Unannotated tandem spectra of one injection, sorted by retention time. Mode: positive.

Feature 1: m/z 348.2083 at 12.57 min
strong (>30%): 348.210 202.105 216.124 341.242 143.094 123.119 277.174 284.190
medium (5-30%): 250.151 190.124 324.221 273.164 245.145 262.132 244.090 244.124 227.139 145.049 285.194 184.133 193.136 263.144 189.125 156.099 176.095 169.087 246.135 203.112

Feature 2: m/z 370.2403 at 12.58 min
strong (>30%): 285.182 239.140 203.120 202.108 352.172 143.096 87.048 145.053 216.123 284.202 245.154 184.130 284.182 123.115
medium (5-30%): 250.155 227.148 207.135 325.190 303.211 284.690 202.099 177.099 284.861 162.074 140.147 86.061 293.194 283.093

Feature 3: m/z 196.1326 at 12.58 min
strong (>30%): 196.134
medium (5-30%): 178.126 122.060 178.079 178.064
weak (<5%): 179.092 89.063 150.051

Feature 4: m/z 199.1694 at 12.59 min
strong (>30%): 111.120
medium (5-30%): 69.073 157.059 71.052 105.067 153.136
weak (<5%): 111.040 171.085 153.088

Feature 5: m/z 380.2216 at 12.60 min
strong (>30%): 202.110 123.116 262.131 273.161 284.193 324.225 244.118
medium (5-30%): 302.202 243.142 250.156 314.719 216.112 259.998 143.094 203.104 285.199 368.266 317.888 245.160 309.106 241.149 102.091 205.069 361.034 345.236 341.261 334.735 184.134

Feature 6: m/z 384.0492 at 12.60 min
strong (>30%): 202.106 143.094
medium (5-30%): 284.188 285.184 123.116 216.121 145.052 184.134 324.224 250.155 327.225 227.135 203.109 233.998 345.236 169.965 245.148 302.196 193.136 159.064 334.721 338.039 260.010 263.997 190.127 199.973 243.147 341.246

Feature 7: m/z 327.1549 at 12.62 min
strong (>30%): 202.106 327.156 269.202 174.991 123.120 285.192
medium (5-30%): 302.198 284.686 143.097 324.222 281.047 98.984 208.138 193.136 284.182 245.151 302.189 239.160 293.190 228.119 282.216 250.992 299.187 246.129 145.056 162.074 281.062 251.045

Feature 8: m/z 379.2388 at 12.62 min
strong (>30%): 285.183 202.108 262.123 145.044 324.221
medium (5-30%): 143.095 258.173 184.128 228.128 190.131 273.158 99.048 361.208 298.209 244.130
weak (<5%): 123.125

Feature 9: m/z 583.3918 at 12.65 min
strong (>30%): 583.386
medium (5-30%): 459.256 298.212 168.139 168.172 166.162
weak (<5%): 298.199 162.086 459.274 438.196 216.125

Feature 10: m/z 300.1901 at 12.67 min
strong (>30%): 202.107 143.095 245.149 284.052 282.120 212.150 243.150 123.117
medium (5-30%): 168.174 145.048 286.167 193.141 282.134 227.131 151.148 203.109 228.129 284.932 189.128 284.187 256.836 156.098 282.143 263.919 213.892 226.005 271.172 230.103

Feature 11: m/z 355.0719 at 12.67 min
strong (>30%): 355.072 266.999
medium (5-30%): 211.144 268.981
weak (<5%): 314.082 202.113 266.019 297.088 73.048 281.065 319.181 319.151 339.034 314.092 285.013 133.088 242.162 345.230 341.210 337.195 284.186 266.051 243.140 223.090 220.036 207.068 309.112 300.841

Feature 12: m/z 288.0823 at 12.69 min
strong (>30%): 202.109 123.117
medium (5-30%): 143.096 156.139 145.050 243.151 74.062 284.186 216.122 245.151 193.140 184.134 81.073 227.142 203.112 250.158 102.094 162.076 284.685 168.141 190.126 228.120 285.184 286.164 159.067
weak (<5%): 84.082 256.828 124.119

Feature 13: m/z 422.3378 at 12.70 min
strong (>30%): 212.148 182.191 211.144

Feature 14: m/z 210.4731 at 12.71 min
strong (>30%): 182.193
medium (5-30%): 153.057

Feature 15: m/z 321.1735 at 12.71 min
strong (>30%): 233.128
medium (5-30%): 214.147 250.156 275.118 202.107 143.097 144.105 280.121 216.129
weak (<5%): 123.115 293.137

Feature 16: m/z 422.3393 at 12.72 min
strong (>30%): 212.148 211.146
medium (5-30%): 182.191

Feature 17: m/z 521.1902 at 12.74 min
strong (>30%): 475.198 311.069
medium (5-30%): 504.311 267.081 493.217 133.086 211.144
weak (<5%): 89.061 177.112 310.073 134.089 178.115 283.050

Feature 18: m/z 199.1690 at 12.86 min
strong (>30%): 111.117
medium (5-30%): 69.073 111.046 181.078 153.091 157.057 171.087 158.037
weak (<5%): 71.053 157.981

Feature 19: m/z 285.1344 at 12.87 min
strong (>30%): 267.116 129.054 147.064 165.079
medium (5-30%): 121.066 69.036 202.104 227.146 285.135 143.096 214.145 111.041 216.119 184.135 99.044 249.109 156.104 93.071 202.123 159.142 274.170
weak (<5%): 123.119 165.068 147.086 83.047 245.148 223.085

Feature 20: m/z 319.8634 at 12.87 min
strong (>30%): 202.110 302.197 123.118 143.095 216.125 193.141 293.194
medium (5-30%): 145.048 227.145 274.859 184.135 243.146 81.072 250.156 159.065 284.188 124.118 190.125 102.093 303.207 162.075 245.150 217.135 275.183 293.696 245.162 120.060 203.125

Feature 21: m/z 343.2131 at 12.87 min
strong (>30%): 343.216 143.095 202.108 193.139 123.116 245.149 243.151 271.838 227.136 309.850 184.134 228.131 145.045
medium (5-30%): 324.220 216.124 284.187 159.064 245.170 272.177 216.132 265.163 101.014 219.112 215.117 341.245 324.202 302.208 223.827

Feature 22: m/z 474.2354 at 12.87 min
strong (>30%): 474.234 260.112
medium (5-30%): 216.123
weak (<5%): 123.117 286.127 203.057 255.169 242.143 220.078 284.178

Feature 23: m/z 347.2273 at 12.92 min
strong (>30%): 202.109 260.112 143.095 216.125 276.164 272.153 123.117 301.048
medium (5-30%): 250.154 284.184 284.684 245.150 285.182 189.126 324.219 203.054 145.053 227.138 341.248 81.071 345.236 243.148 301.071 184.136 159.061 273.056 218.041 162.076

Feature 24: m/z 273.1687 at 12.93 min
strong (>30%): 273.168 202.106
medium (5-30%): 123.115 145.043 216.128 243.155 256.828 227.150 143.095
weak (<5%): 203.106 190.979 156.103 228.142 250.162

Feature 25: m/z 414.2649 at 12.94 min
strong (>30%): 314.158 202.107 317.881 369.222 302.211 369.248 345.248 216.121 396.164 314.175 257.107 193.139 373.037 256.150
medium (5-30%): 406.264 334.728 133.088 284.177 402.219 388.927 245.122 145.044 261.083 234.183 411.778 283.182 123.119 289.207

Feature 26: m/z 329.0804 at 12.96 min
strong (>30%): 283.079 329.085 202.108
medium (5-30%): 145.051 271.265 123.120 301.087 143.094 184.139 245.152 302.197 324.217 231.138 216.124 311.099 243.149 227.137
weak (<5%): 284.181 284.688 199.166 217.128 98.986 169.103 291.701 285.185

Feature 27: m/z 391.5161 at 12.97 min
strong (>30%): 202.109 216.125 250.156 143.095 284.686 384.740 123.117
medium (5-30%): 337.968 284.188 285.187 338.220 245.151 184.134 324.218 385.241 159.066 145.051 355.896 227.140 341.244 228.124 291.197 203.114 327.225 149.025 356.226 367.264 298.199

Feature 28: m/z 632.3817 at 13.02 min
strong (>30%): 587.329 632.383
medium (5-30%): 133.086 155.070 543.308 177.113 287.152 305.157 199.099 239.151 261.140 175.097 437.223 499.268
weak (<5%): 89.060 195.122 349.198 331.177 173.082 569.305 151.099 221.144 131.071 243.123 614.290 497.773 349.181 309.188

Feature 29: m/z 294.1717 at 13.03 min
strong (>30%): 202.111 143.095 123.116 190.126
medium (5-30%): 245.151 261.834 158.975 243.140 133.086 250.152 230.113 175.974 259.162 145.052 89.060 211.133 217.136 265.178 206.025 184.138 228.144 244.166 276.147 177.116 216.125 69.034 188.011 203.112

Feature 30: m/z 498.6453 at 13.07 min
strong (>30%): 391.747 216.124 485.288 284.686
medium (5-30%): 202.109 291.196 284.188 450.287 285.185 123.117 298.203 416.232 392.246 378.915 159.066
weak (<5%): 250.156 184.134 404.755 367.264 242.139 478.308 297.694 327.230 245.149 324.218

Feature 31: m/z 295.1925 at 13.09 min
strong (>30%): 202.109 123.116 245.151
medium (5-30%): 143.096 216.120 254.024 284.181 190.126 227.137 184.134 267.165 250.151 271.172 145.048 81.070 159.071 285.170 162.074 243.145 286.166 251.081 85.065 185.126 251.163 241.154 228.124 274.755 256.825

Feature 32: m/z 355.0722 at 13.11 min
strong (>30%): 355.073 267.000 117.092
medium (5-30%): 133.086 89.062 177.114 161.116 73.066 319.177 314.085 337.182
weak (<5%): 311.203 281.052 221.141 297.110 73.048 202.117 267.180 202.100 205.144 179.127 131.067 143.099 314.066 309.197 309.236 284.180 267.022

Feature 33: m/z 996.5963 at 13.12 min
strong (>30%): 996.598
medium (5-30%): 216.123 782.479 581.381 499.307 298.203
weak (<5%): 864.544 166.161 568.363 285.185 525.307 742.458 783.482 864.618 367.258 500.316 202.103 808.482 367.272 699.386 159.064 650.417 485.280 808.512 123.114 864.579 821.528 324.223

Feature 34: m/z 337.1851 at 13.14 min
strong (>30%): 202.101 319.144 123.116 202.114 143.096 319.116 245.141 324.229 227.134 190.120 216.133 284.184
medium (5-30%): 243.146 228.120 145.044 143.105 279.125 81.073 246.141 184.136 285.182 194.117 156.102 320.146 212.137 287.184 145.058 144.067

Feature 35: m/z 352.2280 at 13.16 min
strong (>30%): 352.227 334.213 202.105
medium (5-30%): 311.088 143.094 311.108 285.192 123.117 145.044 289.168 267.107 299.161 245.154 284.191 203.118 324.223 227.130 136.057 184.135 302.197 227.154 97.064 216.124 317.077 307.127 131.075 177.135 217.123

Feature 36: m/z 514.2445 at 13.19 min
strong (>30%): 478.221
medium (5-30%): 422.164 435.172 496.246 407.176 379.114 496.225 453.176
weak (<5%): 421.161 440.162

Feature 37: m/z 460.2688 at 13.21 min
strong (>30%): 460.268
medium (5-30%): 443.250 133.088 415.263 371.218 415.242 216.123 89.061 177.112 327.184 245.149 265.161 213.156 73.031 260.152
weak (<5%): 193.135 415.291 159.063 202.105 221.155 145.050 205.115 360.172 424.062 414.219 360.152 293.166 284.039

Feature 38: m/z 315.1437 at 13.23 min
strong (>30%): 133.064 297.132
medium (5-30%): 202.109 123.118 129.057 248.173 147.065 253.048 223.061 165.082 207.034 262.169
weak (<5%): 143.096 293.152 246.030 233.067 212.164 193.141 302.191 69.033

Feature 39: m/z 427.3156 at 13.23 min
strong (>30%): 214.162 213.159 215.165
medium (5-30%): 186.172 202.108 143.096
weak (<5%): 216.120 168.139 327.223 323.083 409.279 281.128 170.146 185.120 184.127 281.150

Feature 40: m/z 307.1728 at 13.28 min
strong (>30%): 271.156 289.164 287.108
medium (5-30%): 202.109 123.115 171.102 289.097 143.093 145.049 173.015 241.146 269.087 284.189 133.087 217.141 137.082
weak (<5%): 216.124 265.198 254.165 215.051 245.152 253.150 193.137 243.144 257.094 156.104 250.156 233.076

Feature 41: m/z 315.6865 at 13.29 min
strong (>30%): 286.051 202.106 146.062 154.074 171.125 123.117 298.120
medium (5-30%): 133.065 248.175 143.097 134.067 288.143 284.179 243.035 298.103 228.125 145.050 245.149 102.092 227.141 193.140 302.197 242.019 224.015 195.077 250.159 298.207 89.062

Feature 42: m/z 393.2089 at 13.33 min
strong (>30%): 376.191 235.110
medium (5-30%): 284.688 86.100 143.095 202.107 123.117 284.182 120.084 301.092 145.094 202.124 376.165 280.137 263.118
weak (<5%): 355.230 263.094 203.085 175.091 384.724 375.217 375.252

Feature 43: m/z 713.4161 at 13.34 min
strong (>30%): 713.424 216.124
medium (5-30%): 298.203 499.302
weak (<5%): 166.161 285.185 159.067 242.136 324.224 581.388 123.117 459.274 367.261

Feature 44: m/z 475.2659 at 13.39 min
strong (>30%): 475.262
medium (5-30%): 375.174 245.129 335.141
weak (<5%): 263.137 328.170 299.049 329.083 202.109 288.149 302.203 428.275 267.103 385.273 428.257 231.095 429.147 203.112 231.164 328.189 283.083

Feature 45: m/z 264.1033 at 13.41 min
strong (>30%): 264.104
medium (5-30%): 245.132 229.148
weak (<5%): 247.148 201.136 109.103 81.073 158.979 184.123 155.108 131.955 116.968 243.144 188.013 158.002 137.109 132.086

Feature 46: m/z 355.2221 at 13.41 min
strong (>30%): 267.110 338.194
medium (5-30%): 267.001 309.098 89.061 133.086 320.188 232.135 263.136 197.107 283.169 219.125 309.121 155.070 309.023 177.110 337.178 287.144 284.176
weak (<5%): 144.078 73.048 151.096 123.115 175.095 173.088 337.138 309.109 337.244

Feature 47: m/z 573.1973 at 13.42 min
strong (>30%): 329.080 283.075
medium (5-30%): 527.201
weak (<5%): 301.090

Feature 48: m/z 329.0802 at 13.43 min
strong (>30%): 283.076 329.083
medium (5-30%): 301.086 311.167
weak (<5%): 271.269 123.118 202.111 255.128 170.082 174.996

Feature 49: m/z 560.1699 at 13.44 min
strong (>30%): 451.102 299.047 542.175
medium (5-30%): 341.048 542.155 410.111 229.051 273.041 316.049 423.105 316.068 270.042 314.036 286.038 298.047 201.113 254.001 304.040 173.120 183.993 226.008
weak (<5%): 368.108 292.096 201.126 499.157 332.051 332.059 304.029

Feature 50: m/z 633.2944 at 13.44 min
strong (>30%): 389.173 533.209 389.137 245.131 389.676
medium (5-30%): 534.212 534.227 546.163 299.049 217.129 348.056 218.049 267.102
weak (<5%): 266.101 347.066 301.043 301.051 389.054 120.083 389.101 371.194

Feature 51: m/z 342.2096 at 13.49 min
strong (>30%): 202.108 216.124 123.117 143.095
medium (5-30%): 250.156 245.150 145.050 324.216 184.134 227.139 284.187 243.147 159.065 315.172 228.124 322.176 81.071 215.117 190.126 203.113 172.133 325.220 285.186 162.077
weak (<5%): 301.051 156.103 84.082 217.130

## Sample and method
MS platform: TripleTOF 5600
Preparation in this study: Cell-free supernatant lyophilized, extracted with cold acetone, resuspended in water:acetonitrile 95:5. Phenyl-Hexyl nanoLC, TripleTOF 5600+ ESI positive, data-dependent acquisition.
Method: TripleTOF 5600+ positive, Phenyl-Hexyl nanoLC
Run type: pooled QC
Project: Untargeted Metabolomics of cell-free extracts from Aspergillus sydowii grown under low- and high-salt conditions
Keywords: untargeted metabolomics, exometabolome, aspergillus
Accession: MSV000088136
